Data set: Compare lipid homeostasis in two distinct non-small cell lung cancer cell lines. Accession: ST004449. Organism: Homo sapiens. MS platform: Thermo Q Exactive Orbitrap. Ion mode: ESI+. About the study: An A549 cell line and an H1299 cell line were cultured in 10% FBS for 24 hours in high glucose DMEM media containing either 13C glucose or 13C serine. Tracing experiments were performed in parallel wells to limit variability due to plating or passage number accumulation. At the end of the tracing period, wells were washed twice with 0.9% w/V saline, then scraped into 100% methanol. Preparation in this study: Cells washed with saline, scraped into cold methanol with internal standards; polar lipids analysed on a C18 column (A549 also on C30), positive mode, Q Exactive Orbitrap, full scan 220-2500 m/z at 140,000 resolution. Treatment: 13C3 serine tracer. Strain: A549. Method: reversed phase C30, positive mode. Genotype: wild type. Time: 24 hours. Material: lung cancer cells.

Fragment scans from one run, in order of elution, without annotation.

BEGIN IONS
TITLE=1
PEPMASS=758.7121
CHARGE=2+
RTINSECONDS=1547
58.0652 12
74.0963 100
105.0697 41
117.0689 5
122.0959 6
123.1270 4
131.0855 13
159.1163 5
200.1230 5
355.2975 14
384.3256 73
386.3404 19
401.3530 38
403.3683 5
412.3570 5
414.3719 81
431.3997 13
483.4577 4
END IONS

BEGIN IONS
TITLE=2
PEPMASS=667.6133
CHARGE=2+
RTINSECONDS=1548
100.1119 52
101.1154 10
105.0698 96
117.0698 18
117.1387 9
131.0855 17
355.2990 8
365.3601 9
366.3668 9
367.3753 9
381.3830 16
382.3863 31
383.3931 30
384.3256 49
384.4007 30
385.4055 19
386.3412 100
649.6514 43
END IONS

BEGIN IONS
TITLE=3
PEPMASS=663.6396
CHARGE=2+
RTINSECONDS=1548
53.4360 3
60.1985 3
87.7862 3
100.1119 45
117.1385 10
141.6745 3
269.4232 4
364.3560 19
381.3835 100
383.1401 13
439.2037 34
495.2657 71
551.3253 24
559.4263 5
607.3924 8
645.6244 28
END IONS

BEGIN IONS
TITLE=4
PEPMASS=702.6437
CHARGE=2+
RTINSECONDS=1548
105.0697 36
106.0728 7
117.0697 19
118.0729 5
122.0962 5
131.0854 22
132.0886 7
145.1013 7
173.1327 5
355.2977 13
356.3020 15
358.3092 14
368.3012 5
384.3255 81
385.3286 100
401.3519 35
402.3552 48
666.6019 14
END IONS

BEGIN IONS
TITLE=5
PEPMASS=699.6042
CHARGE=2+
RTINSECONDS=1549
105.0697 83
117.0697 15
122.0963 16
131.0858 30
145.1009 13
173.1321 6
353.2842 7
355.2985 14
365.2852 12
382.3084 39
384.3250 100
399.3381 24
400.3166 11
400.3627 20
401.3513 35
417.3460 12
663.5806 6
681.5991 8
END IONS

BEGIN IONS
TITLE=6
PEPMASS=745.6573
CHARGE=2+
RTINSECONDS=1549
60.0809 11
105.0698 57
106.0727 6
117.0696 13
122.0963 8
131.0852 20
145.1005 5
355.3011 18
384.3253 100
385.3290 39
386.3407 48
387.3448 61
401.3524 69
402.3537 20
403.3668 10
404.3708 9
665.5958 21
668.6133 11
END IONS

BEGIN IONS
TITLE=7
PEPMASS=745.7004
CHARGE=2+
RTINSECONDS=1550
60.0809 11
105.0698 50
106.0731 9
117.0694 14
122.0962 9
131.0854 17
145.1011 6
355.2983 14
384.3256 100
385.3286 39
386.3412 39
387.3448 54
401.3525 57
402.3570 19
403.3659 10
404.3708 13
665.5977 14
668.6104 10
END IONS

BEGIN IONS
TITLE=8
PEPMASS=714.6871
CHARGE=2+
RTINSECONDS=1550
58.0653 3
105.0698 59
106.0729 5
117.0699 4
122.0963 7
131.0854 4
355.3005 4
356.3037 2
358.3077 4
384.3239 10
385.3266 8
386.3410 100
387.3441 5
401.3518 7
403.3675 16
414.3723 20
415.3757 21
432.4008 4
END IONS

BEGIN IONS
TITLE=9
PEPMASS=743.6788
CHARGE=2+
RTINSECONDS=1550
58.0653 37
59.0604 100
76.4497 7
87.7396 6
90.4560 7
105.0696 20
174.4064 9
216.9207 7
246.9194 8
384.3246 20
385.3281 16
386.3414 20
387.3445 16
401.3542 12
402.3561 9
404.3724 9
436.3615 7
454.0653 8
END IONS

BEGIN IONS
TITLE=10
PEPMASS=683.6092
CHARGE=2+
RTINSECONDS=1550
100.1120 57
101.1152 16
105.0698 27
117.0696 17
117.1380 10
131.0855 25
145.1009 8
355.2982 13
364.3572 8
365.3611 24
366.3638 14
381.3836 36
382.3863 89
383.3902 51
384.3254 100
401.3525 33
645.6213 6
647.6337 82
END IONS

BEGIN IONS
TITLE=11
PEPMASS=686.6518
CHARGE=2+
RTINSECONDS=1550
105.0697 85
106.0731 16
117.0698 11
122.0962 11
131.0855 17
132.0887 6
145.1010 8
355.2974 6
356.3022 6
384.3254 37
385.3289 50
386.3412 81
387.3444 100
401.3511 11
402.3567 14
403.3673 15
404.3713 14
668.6167 6
END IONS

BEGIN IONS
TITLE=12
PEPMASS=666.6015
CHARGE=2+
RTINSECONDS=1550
83.0854 6
95.0852 2
100.1119 100
101.1151 17
105.0696 2
117.1385 24
118.1417 5
364.3566 15
365.3601 15
366.3723 12
367.3755 19
381.3832 59
382.3862 72
383.3990 53
384.4019 73
385.3271 3
630.6366 2
648.6470 94
END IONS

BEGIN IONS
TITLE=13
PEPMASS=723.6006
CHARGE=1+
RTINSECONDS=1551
59.0493 4
59.0606 4
65.0935 1
121.0355 1
154.9905 1
202.8395 1
233.1700 2
245.8175 2
348.9206 2
384.3657 2
385.2893 2
606.1680 2
656.7710 2
723.5995 100
END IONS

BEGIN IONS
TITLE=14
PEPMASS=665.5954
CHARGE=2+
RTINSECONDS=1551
55.0543 3
71.0855 2
83.0853 6
91.9978 2
95.0852 2
97.1011 1
100.1120 96
105.0702 2
117.1384 18
121.1012 1
131.0854 2
272.1878 1
364.3565 21
366.3725 22
381.3834 96
383.3987 100
384.3250 4
647.6437 61
END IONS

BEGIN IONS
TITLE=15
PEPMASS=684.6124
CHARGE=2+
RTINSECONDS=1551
100.1119 35
101.1152 14
105.0697 57
117.0699 23
118.0497 14
131.0853 27
145.1010 12
355.2970 15
356.3021 14
382.3863 33
383.3887 45
384.3257 68
384.3922 20
385.3284 100
386.3422 22
401.3549 20
402.3549 31
648.6371 46
END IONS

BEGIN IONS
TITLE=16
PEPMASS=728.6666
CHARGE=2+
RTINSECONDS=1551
60.0807 5
105.0698 37
117.0695 12
122.0966 5
131.0849 17
145.1008 7
355.2994 14
382.3867 6
384.3256 100
385.3308 5
386.3408 33
401.3522 51
403.3670 7
478.8318 4
567.1425 4
647.6323 8
665.5894 6
697.2877 5
END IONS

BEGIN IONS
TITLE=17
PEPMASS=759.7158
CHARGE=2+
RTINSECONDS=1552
58.0653 6
59.0605 100
74.0963 45
91.9918 4
97.0757 4
98.1525 4
105.0697 18
384.3251 19
385.3282 14
386.3449 5
401.3518 9
402.3548 7
414.3727 12
415.3753 16
424.6391 4
492.1430 6
560.1908 4
592.1786 4
END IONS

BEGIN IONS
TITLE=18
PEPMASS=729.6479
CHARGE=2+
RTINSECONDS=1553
105.0698 63
117.0697 27
122.0961 9
131.0853 34
145.1009 15
187.1480 7
355.2989 19
383.3288 11
384.3255 100
385.3279 29
386.3417 39
387.3457 7
401.3528 50
402.3563 12
403.3688 7
412.3563 72
429.3863 34
693.6221 10
END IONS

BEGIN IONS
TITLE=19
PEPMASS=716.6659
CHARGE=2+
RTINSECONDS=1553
60.0809 4
105.0697 58
117.0695 12
122.0957 5
131.0855 9
145.1010 5
355.2969 11
358.3099 25
372.3232 6
375.3345 4
384.3250 70
385.3284 4
386.2910 5
386.3409 100
387.3433 8
401.3517 32
403.3690 23
667.6106 5
END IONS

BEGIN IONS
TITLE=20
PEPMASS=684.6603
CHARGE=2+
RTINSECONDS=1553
100.1118 29
101.1152 15
105.0697 62
117.0698 34
131.0854 32
145.1009 16
355.2985 19
356.3018 12
381.3823 12
382.3869 34
383.3893 38
384.3256 75
384.3898 20
385.3286 100
386.3419 18
401.3527 26
402.3534 29
648.6381 40
END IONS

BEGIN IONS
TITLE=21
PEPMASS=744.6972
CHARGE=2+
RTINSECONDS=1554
59.0606 10
60.0809 15
105.0698 48
117.0701 9
122.0960 9
131.0853 13
145.1012 4
201.1636 3
355.2997 8
382.3088 6
384.3254 72
386.3412 100
399.3358 4
400.3560 4
401.3523 35
403.3685 26
417.3457 4
667.6100 9
END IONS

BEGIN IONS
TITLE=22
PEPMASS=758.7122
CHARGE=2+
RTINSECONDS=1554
58.0652 14
74.0963 100
105.0699 41
117.0702 6
122.0966 6
131.0854 12
145.1015 6
355.2968 12
364.0086 5
384.3254 72
386.3423 22
401.3521 38
412.3537 9
414.3720 75
431.4013 12
448.7313 5
665.5959 6
695.6355 6
END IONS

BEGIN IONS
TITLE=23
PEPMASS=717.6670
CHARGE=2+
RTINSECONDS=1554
105.0697 97
117.0699 14
122.0961 26
131.0856 25
145.1012 8
355.2996 16
372.3250 25
382.3084 26
384.3256 100
385.3292 22
386.3406 29
387.3438 33
399.3360 21
400.3196 19
401.3520 37
402.3560 10
404.3701 8
417.3456 25
END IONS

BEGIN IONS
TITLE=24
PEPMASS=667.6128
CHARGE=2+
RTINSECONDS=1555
100.1120 54
101.1154 19
105.0697 91
117.0696 13
117.1384 11
131.0852 16
145.1005 8
355.2986 10
367.3732 9
381.3833 17
382.3857 30
383.3921 32
384.3258 50
384.4010 33
385.4044 20
386.3411 100
401.3527 8
649.6506 41
END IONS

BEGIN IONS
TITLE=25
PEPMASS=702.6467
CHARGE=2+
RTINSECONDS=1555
105.0698 29
106.0729 6
117.0698 16
118.0729 4
122.0966 5
131.0854 22
132.0888 5
145.1010 8
355.2993 12
356.3029 12
358.3102 11
367.2986 4
368.3021 4
384.3253 83
385.3287 100
401.3522 38
402.3549 43
666.5982 13
END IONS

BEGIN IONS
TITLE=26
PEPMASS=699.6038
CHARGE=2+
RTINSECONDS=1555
105.0697 78
117.0699 23
122.0963 22
131.0854 19
143.0855 6
145.1015 7
171.1172 7
353.2835 6
355.2992 17
382.3100 34
384.3249 100
399.3359 31
400.3139 10
400.3233 6
400.3620 23
401.3521 39
417.3432 19
663.5811 12
END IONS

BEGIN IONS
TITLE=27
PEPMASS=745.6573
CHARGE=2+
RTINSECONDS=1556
60.0808 10
105.0697 42
106.0731 8
117.0698 9
131.0852 15
145.1010 7
355.2983 11
367.2971 6
384.3254 100
385.3285 26
386.3410 36
387.3448 45
401.3522 59
402.3560 17
403.3661 9
404.3708 13
665.5945 14
668.6122 8
END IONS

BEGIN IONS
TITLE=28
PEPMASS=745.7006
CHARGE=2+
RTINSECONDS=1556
60.0808 15
105.0697 46
106.0732 8
117.0696 15
122.0959 8
131.0855 15
145.1009 9
355.3006 15
384.3257 100
385.3291 32
386.3407 49
387.3447 54
401.3524 63
402.3554 19
403.3660 12
404.3704 12
665.5919 13
668.6165 8
END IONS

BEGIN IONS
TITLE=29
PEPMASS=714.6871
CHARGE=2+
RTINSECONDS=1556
105.0697 64
106.0730 5
117.0694 3
122.0962 7
131.0854 5
355.2962 3
358.3110 4
384.3252 16
385.3289 15
386.3412 100
387.3421 5
401.3516 8
402.3532 3
403.3684 17
414.3724 23
415.3755 22
431.3990 3
569.8017 3
END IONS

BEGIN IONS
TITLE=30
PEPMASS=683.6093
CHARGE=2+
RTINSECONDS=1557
100.1119 55
101.1152 16
105.0697 33
117.0695 16
117.1386 11
131.0853 22
145.1006 8
355.2997 15
364.3549 9
365.3605 19
366.3640 11
381.3828 39
382.3864 84
383.3893 54
384.3254 100
386.3411 6
401.3517 29
647.6348 90
END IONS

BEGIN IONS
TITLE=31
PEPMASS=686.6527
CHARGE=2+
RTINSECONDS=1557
105.0698 96
106.0731 18
117.0698 13
122.0960 8
131.0853 15
132.0886 4
145.1009 6
187.1478 3
355.2972 4
356.3000 9
384.3255 40
385.3286 53
386.3410 85
387.3445 100
401.3533 10
402.3558 15
403.3665 15
404.3713 11
END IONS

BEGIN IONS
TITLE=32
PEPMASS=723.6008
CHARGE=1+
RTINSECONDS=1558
59.0493 3
59.0604 3
108.0233 1
162.7957 1
213.0117 2
713.2971 1
723.5995 100
END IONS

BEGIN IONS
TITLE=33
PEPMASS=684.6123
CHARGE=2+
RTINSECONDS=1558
100.1120 27
101.1155 14
105.0697 52
117.0699 25
118.0496 11
131.0854 27
145.1008 11
355.2992 12
356.3019 10
381.3824 10
382.3856 32
383.3897 36
384.3257 65
385.3286 100
386.3405 12
401.3513 21
402.3562 25
648.6376 47
END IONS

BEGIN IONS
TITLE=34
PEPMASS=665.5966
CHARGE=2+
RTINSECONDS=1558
55.0544 4
71.0854 2
81.0699 1
83.0854 4
95.0853 1
100.1119 98
105.0698 2
109.1006 1
117.1385 20
254.1526 1
294.2779 1
364.3565 24
366.3723 25
381.3832 97
383.3989 100
384.3251 5
629.6398 1
647.6446 68
END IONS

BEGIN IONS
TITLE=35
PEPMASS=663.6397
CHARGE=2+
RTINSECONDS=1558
53.7872 5
57.0701 7
70.2601 5
100.1120 66
117.1383 10
194.4848 6
239.3231 5
250.4567 5
272.0993 5
289.3190 5
319.0257 5
364.3569 22
381.3830 100
383.1396 13
439.2026 45
495.2643 84
551.3277 33
645.6313 41
END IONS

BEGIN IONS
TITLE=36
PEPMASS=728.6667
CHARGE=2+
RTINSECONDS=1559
81.0698 4
91.9978 8
105.0696 43
117.0700 14
122.0953 5
131.0854 15
145.1010 5
241.4313 4
355.2991 13
367.2985 5
382.3851 6
384.3256 100
386.3402 34
387.3441 6
401.3514 36
403.3704 7
647.6356 9
665.5949 12
END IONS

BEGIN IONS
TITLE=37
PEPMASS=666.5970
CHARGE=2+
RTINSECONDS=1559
59.0493 2
83.0854 6
95.0855 2
100.1119 100
101.1152 20
105.0696 2
117.1385 22
118.1419 3
364.3564 12
365.3600 16
366.3726 11
367.3770 15
381.3834 49
382.3864 67
383.3988 47
384.4019 66
385.3269 3
648.6479 71
END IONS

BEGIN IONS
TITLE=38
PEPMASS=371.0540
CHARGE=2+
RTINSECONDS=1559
57.0701 5
71.0855 5
91.0571 3
101.0596 13
111.0440 12
116.9678 47
118.9833 4
129.0544 24
147.0650 12
152.9889 2
159.0147 2
184.8557 4
192.8970 3
195.0359 100
199.1893 2
268.9489 8
310.9937 7
329.0078 4
END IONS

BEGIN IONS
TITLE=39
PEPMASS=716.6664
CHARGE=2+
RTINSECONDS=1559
60.0807 4
105.0697 47
117.0698 8
122.0959 10
131.0855 10
145.1011 5
355.2990 10
358.3095 22
372.3245 7
375.3362 6
384.3250 66
386.2906 5
386.3412 100
387.3438 10
388.3464 6
401.3523 35
403.3687 27
667.6075 8
END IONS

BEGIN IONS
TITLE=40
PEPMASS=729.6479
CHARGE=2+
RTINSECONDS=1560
105.0697 59
117.0696 28
122.0961 9
131.0855 31
145.1010 13
355.2981 19
367.2983 7
383.3289 9
384.3253 100
385.3294 26
386.3406 43
387.3439 10
401.3521 52
402.3540 13
403.3655 10
412.3563 75
429.3834 32
693.6223 10
END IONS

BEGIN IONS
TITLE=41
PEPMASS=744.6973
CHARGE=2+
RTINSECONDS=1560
59.0605 12
60.0809 14
95.0857 4
105.0697 46
117.0696 10
122.0964 7
131.0855 11
143.0852 4
145.1006 6
355.2997 15
367.2968 4
382.3086 5
384.3254 77
386.3412 100
399.3355 4
401.3513 30
403.3684 24
667.6121 10
END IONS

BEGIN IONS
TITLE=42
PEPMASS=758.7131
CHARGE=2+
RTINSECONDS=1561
58.0652 12
74.0963 100
91.9918 4
105.0698 40
122.0958 7
131.0852 13
173.1336 5
292.8010 4
355.2965 6
384.3258 73
386.3388 19
401.3534 38
414.3727 70
431.3995 19
461.2998 4
602.9942 5
637.8079 4
665.5922 5
END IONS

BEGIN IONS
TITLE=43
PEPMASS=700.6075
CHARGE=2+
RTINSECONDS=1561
82.4492 8
105.0698 100
106.0731 13
117.0700 17
122.0962 18
131.0855 23
143.0159 13
145.1007 8
170.7943 9
358.3110 12
383.3126 24
384.3271 61
385.3293 66
386.3417 57
400.3445 15
401.3587 41
402.3545 16
421.7299 10
END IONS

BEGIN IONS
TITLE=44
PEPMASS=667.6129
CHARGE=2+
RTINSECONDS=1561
100.1119 44
101.1150 13
105.0697 90
117.0696 11
131.0852 18
355.2981 8
365.3586 7
366.3664 9
367.3740 10
368.3789 8
381.3837 17
382.3863 31
383.3943 27
384.3259 46
384.4000 30
385.4060 23
386.3410 100
649.6501 44
END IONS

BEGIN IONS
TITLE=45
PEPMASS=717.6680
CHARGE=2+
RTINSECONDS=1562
105.0698 100
117.0696 17
122.0962 20
131.0854 22
145.1004 12
355.2984 11
372.3256 23
382.3102 22
384.3256 92
385.3292 20
386.3411 21
387.3444 28
399.3375 19
400.3189 17
401.3506 37
402.3562 10
417.3469 28
681.5909 8
END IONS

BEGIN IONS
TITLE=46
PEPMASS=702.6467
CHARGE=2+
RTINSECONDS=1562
105.0697 34
106.0733 6
117.0697 21
118.0731 4
122.0962 6
131.0853 27
132.0889 6
145.1009 9
355.2990 12
356.3016 13
358.3099 11
367.2972 4
368.3004 6
384.3256 71
385.3289 100
401.3518 32
402.3555 49
666.6002 13
END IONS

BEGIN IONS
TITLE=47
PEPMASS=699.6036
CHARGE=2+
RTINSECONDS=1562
95.0853 7
105.0697 63
117.0697 13
122.0962 16
131.0854 18
145.1016 6
187.1471 6
355.2983 14
365.2838 8
367.3000 7
382.3098 31
384.3254 100
399.3357 20
400.3132 7
400.3575 16
401.3523 33
417.3445 21
663.5771 11
END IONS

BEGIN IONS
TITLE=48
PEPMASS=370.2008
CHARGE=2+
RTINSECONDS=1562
70.0653 2
84.0759 1
84.0807 10
86.0598 3
107.0491 4
121.0642 1
128.0704 2
133.0642 2
145.0649 1
163.0753 2
198.1846 2
199.1887 5
234.1116 2
272.8137 1
310.1454 2
328.1540 10
352.1895 3
370.2006 100
END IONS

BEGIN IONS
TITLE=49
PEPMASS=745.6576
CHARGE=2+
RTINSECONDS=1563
60.0809 9
105.0697 47
106.0733 9
117.0698 11
122.0959 8
131.0855 18
145.1010 7
355.2990 12
384.3256 100
385.3286 35
386.3400 40
387.3443 55
401.3524 54
402.3569 19
403.3663 10
404.3713 14
665.5969 16
668.6167 8
END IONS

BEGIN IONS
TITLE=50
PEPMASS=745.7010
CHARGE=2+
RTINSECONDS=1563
60.0809 9
105.0697 40
106.0733 5
117.0695 12
122.0966 7
131.0852 15
145.1010 8
355.2994 10
384.3254 100
385.3284 40
386.3413 35
387.3451 44
401.3525 60
402.3553 15
403.3674 9
404.3714 14
665.5948 19
668.6132 8
END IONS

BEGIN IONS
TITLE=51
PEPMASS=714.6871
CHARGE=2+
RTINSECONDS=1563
58.0651 3
105.0698 69
106.0727 4
117.0698 3
122.0964 8
131.0854 8
145.1007 3
384.3257 16
385.3282 14
386.3415 100
387.3443 4
401.3529 6
402.3539 3
403.3689 19
413.3622 3
414.3728 26
415.3758 24
432.4056 3
END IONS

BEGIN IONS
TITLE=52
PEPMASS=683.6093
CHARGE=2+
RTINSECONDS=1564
100.1120 62
101.1152 14
105.0697 31
117.0696 17
117.1384 10
131.0855 23
145.1011 9
355.2987 16
364.3555 9
365.3603 18
366.3635 13
367.2992 5
381.3834 39
382.3864 76
383.3897 53
384.3253 100
401.3519 30
647.6341 82
END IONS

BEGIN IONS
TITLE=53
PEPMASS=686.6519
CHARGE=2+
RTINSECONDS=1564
105.0697 80
106.0731 15
117.0698 12
122.0963 10
131.0853 15
132.0887 4
143.0857 4
145.1009 6
355.2977 5
356.3023 9
384.3253 39
385.3289 53
386.3412 89
387.3442 100
401.3516 12
402.3551 16
403.3675 12
404.3708 15
END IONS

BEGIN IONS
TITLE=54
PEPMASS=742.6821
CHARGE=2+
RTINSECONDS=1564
58.0653 77
74.0961 17
88.9603 6
100.1116 6
105.0695 56
110.5270 6
111.0231 6
131.0849 7
144.1210 8
203.3853 6
341.9062 6
384.3245 61
386.3406 100
401.3521 27
403.3660 16
414.3735 16
614.1226 8
723.3929 7
END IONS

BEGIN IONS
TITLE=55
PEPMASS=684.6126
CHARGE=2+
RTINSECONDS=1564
100.1120 25
101.1153 11
105.0698 42
117.0699 20
118.0496 11
131.0853 28
145.1010 9
356.3022 11
365.3596 11
382.3858 30
383.3905 36
384.3252 66
384.3946 18
385.3288 100
386.3412 17
401.3542 22
402.3553 29
648.6382 40
END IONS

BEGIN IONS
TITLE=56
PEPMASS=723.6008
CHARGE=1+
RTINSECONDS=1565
59.0493 2
59.0605 2
85.8727 1
452.2115 1
473.1479 1
612.3757 2
618.8922 2
696.9543 2
723.5995 100
END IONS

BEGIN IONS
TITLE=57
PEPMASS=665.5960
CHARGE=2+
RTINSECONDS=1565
55.0545 2
81.0697 1
83.0852 5
95.0853 1
100.1120 98
105.0698 3
117.1385 21
131.0860 2
176.7944 1
355.3001 1
364.3567 26
366.3727 24
381.3834 100
383.3990 95
383.4371 2
384.3252 4
629.6302 1
647.6437 69
END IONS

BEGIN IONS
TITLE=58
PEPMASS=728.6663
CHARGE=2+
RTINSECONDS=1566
73.4932 4
91.9909 7
105.0699 35
117.0696 12
131.0855 19
143.0852 4
145.1012 5
159.1168 5
236.6075 4
238.8442 4
256.8887 4
355.2980 14
382.3851 6
384.3253 100
386.3411 29
401.3514 45
403.3667 7
665.5952 5
END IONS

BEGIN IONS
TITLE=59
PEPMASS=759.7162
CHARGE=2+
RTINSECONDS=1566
59.0605 100
74.0963 42
75.1001 4
91.9973 4
97.0760 7
99.5517 4
105.0699 15
117.0696 4
131.0854 4
384.3250 17
385.3282 15
387.3416 5
401.3504 12
402.3555 7
414.3727 18
415.3746 15
420.3101 4
657.2624 4
END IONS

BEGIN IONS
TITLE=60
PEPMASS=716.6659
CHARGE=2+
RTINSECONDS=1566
59.0606 4
105.0697 57
117.0699 11
122.0963 7
131.0854 11
145.1012 4
355.2980 10
358.3102 23
372.3248 8
375.3364 6
384.3253 67
385.3281 3
386.3409 100
387.3437 9
388.3483 5
401.3522 28
403.3685 22
667.6083 7
END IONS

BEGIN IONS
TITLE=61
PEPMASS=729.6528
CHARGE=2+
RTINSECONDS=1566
105.0697 54
117.0698 23
122.0960 8
131.0854 28
145.1007 10
173.1323 6
201.1639 7
355.2975 14
383.3287 9
384.3253 100
385.3291 21
386.3406 41
387.3437 9
401.3521 41
402.3555 10
403.3669 11
412.3567 64
429.3825 29
END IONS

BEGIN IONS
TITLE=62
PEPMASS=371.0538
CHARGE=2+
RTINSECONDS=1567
57.0700 5
71.0855 6
91.0571 2
101.0596 13
111.0438 14
116.9678 50
118.9833 4
129.0545 25
147.0650 10
152.9886 2
159.0149 2
184.8555 4
192.8976 2
195.0358 100
268.9493 7
310.9954 5
329.0066 4
329.1567 2
END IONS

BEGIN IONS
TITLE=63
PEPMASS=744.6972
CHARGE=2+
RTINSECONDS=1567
59.0605 10
60.0809 14
105.0697 49
117.0697 8
122.0963 8
131.0853 14
145.1011 7
187.1476 4
355.2998 11
382.3094 6
384.3254 74
385.3275 3
386.3409 100
400.3589 4
401.3525 36
403.3673 28
663.5821 3
667.6152 9
END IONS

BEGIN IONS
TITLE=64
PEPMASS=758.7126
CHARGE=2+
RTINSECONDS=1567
58.0652 15
74.0963 100
91.9977 9
105.0696 38
117.0699 7
122.0961 6
131.0854 14
145.1012 6
159.1163 6
173.1332 6
355.2994 9
384.3249 72
386.3406 15
401.3513 32
412.3559 7
414.3720 62
431.3995 13
695.6412 6
END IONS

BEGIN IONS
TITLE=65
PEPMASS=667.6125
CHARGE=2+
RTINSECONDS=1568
100.1120 50
101.1153 14
105.0697 100
117.0697 13
117.1383 9
122.0963 8
131.0851 14
355.2989 10
365.3604 9
367.3725 8
381.3841 19
382.3864 31
383.3932 30
384.3262 50
384.4005 32
385.4058 20
386.3412 97
649.6511 40
END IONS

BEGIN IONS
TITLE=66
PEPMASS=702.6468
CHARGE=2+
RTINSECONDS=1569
105.0698 39
106.0730 6
117.0697 18
122.0964 6
131.0854 27
132.0887 7
145.1011 9
159.1170 5
173.1324 5
355.2993 13
356.3018 13
358.3111 12
368.3008 5
384.3256 83
385.3288 100
401.3518 38
402.3553 51
666.6006 13
END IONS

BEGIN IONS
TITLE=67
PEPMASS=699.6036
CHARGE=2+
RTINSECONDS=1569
105.0697 82
117.0697 16
122.0962 14
131.0856 24
143.0852 6
145.1008 9
169.1006 6
353.2847 7
355.2991 16
365.2792 6
382.3106 29
384.3256 100
399.3365 29
400.3129 8
400.3570 16
401.3516 35
417.3440 19
663.5818 13
END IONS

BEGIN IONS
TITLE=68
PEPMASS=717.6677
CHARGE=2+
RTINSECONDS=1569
105.0698 95
117.0699 15
122.0961 17
131.0855 22
355.2972 14
372.3251 23
382.3063 20
384.3252 100
385.3288 25
386.3423 24
387.3448 36
399.3353 22
400.3211 13
401.3527 39
402.3534 11
404.3711 12
417.3473 26
663.5759 10
END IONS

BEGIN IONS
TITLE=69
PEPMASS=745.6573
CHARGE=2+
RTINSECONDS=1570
59.0604 6
60.0809 11
105.0698 37
117.0695 12
122.0961 6
131.0856 15
145.1017 6
355.3005 14
384.3253 100
385.3280 24
386.3410 27
387.3445 39
401.3520 74
402.3547 13
403.3669 9
404.3716 9
665.6005 23
668.6160 5
END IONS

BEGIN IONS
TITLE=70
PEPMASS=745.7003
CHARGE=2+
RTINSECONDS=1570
60.0807 11
105.0699 39
106.0735 7
117.0697 12
122.0962 6
131.0852 16
145.1008 6
355.2984 11
356.3015 7
384.3254 100
385.3296 32
386.3410 41
387.3442 41
401.3525 65
402.3543 16
403.3669 9
404.3696 13
665.5979 18
END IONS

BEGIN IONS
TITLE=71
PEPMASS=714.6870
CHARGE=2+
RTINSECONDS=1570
58.0653 5
105.0697 73
106.0729 5
117.0697 6
122.0960 9
131.0853 8
145.1008 4
358.3097 5
384.3251 17
385.3298 17
386.3410 100
387.3441 7
401.3524 6
402.3568 4
403.3673 16
414.3720 22
415.3756 32
431.3989 3
END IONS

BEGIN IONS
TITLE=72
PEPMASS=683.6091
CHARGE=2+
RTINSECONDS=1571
100.1119 51
101.1152 16
105.0698 32
117.0698 17
117.1385 10
131.0854 19
145.1008 8
355.2995 15
364.3552 8
365.3599 17
366.3635 10
381.3835 36
382.3864 71
383.3894 53
384.3253 100
386.3395 7
401.3521 34
647.6350 76
END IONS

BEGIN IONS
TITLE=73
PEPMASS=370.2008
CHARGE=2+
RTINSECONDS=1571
81.0697 8
84.0808 8
95.0853 9
97.1012 4
109.1011 10
110.1045 4
121.1010 5
123.1169 4
135.1168 9
136.1200 4
147.1166 9
148.1199 8
161.1322 9
162.1357 9
175.1483 4
199.1881 5
328.1538 8
370.2005 100
END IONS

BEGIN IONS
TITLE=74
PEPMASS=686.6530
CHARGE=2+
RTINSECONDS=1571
105.0698 81
106.0731 15
117.0696 12
122.0962 10
131.0853 17
132.0887 4
145.1010 6
355.2971 6
356.3013 6
384.3255 36
385.3288 55
386.3410 87
387.3443 100
401.3518 10
402.3554 18
403.3677 13
404.3708 13
668.6166 4
END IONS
